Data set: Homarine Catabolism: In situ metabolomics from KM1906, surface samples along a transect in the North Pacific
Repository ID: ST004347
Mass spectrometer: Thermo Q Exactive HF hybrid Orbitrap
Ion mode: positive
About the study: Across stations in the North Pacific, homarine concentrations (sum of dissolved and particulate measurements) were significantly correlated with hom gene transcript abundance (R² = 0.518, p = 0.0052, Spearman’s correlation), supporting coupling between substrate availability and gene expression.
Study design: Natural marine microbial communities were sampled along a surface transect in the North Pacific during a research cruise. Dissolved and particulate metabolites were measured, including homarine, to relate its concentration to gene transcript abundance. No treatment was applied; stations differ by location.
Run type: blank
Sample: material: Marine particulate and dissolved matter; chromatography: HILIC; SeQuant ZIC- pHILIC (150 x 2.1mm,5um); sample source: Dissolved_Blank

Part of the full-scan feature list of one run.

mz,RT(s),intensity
211.062,1075,1.6e4
158.118,1075,1.4e4
328.834,1075,7.4e4
544.799,1075,2.3e4
104.107,1075,1.9e4
635.831,1075,1.7e4
228.105,1075,1.7e4
206.140,1075,1.6e4
77.039,1076,3.8e4
369.861,1076,3.1e4
539.843,1076,2.4e4
185.154,1076,1.8e4
425.856,1076,1.7e4
347.879,1077,7.1e4
584.792,1077,2.8e4
640.787,1077,2.6e4
227.299,1080,1.5e4
395.920,1082,4.0e4
173.081,1082,1.5e4
518.902,1082,1.5e4
462.147,1083,2.3e4
124.041,1083,1.9e4
124.097,1083,1.8e4
93.045,1083,1.5e4
125.108,1084,1.6e4
72.045,1084,1.5e4
111.039,1085,1.5e4
500.890,1085,1.5e4
522.873,1086,2.0e4
504.862,1086,1.6e4
147.080,1086,1.5e4
470.938,1086,1.5e4
67.042,1087,1.7e4
397.916,1088,3.7e4
321.914,1088,2.8e4
174.113,1088,1.6e4
444.895,1088,1.6e4
176.962,1088,1.5e4
440.906,1089,2.0e4
166.065,1089,1.7e4
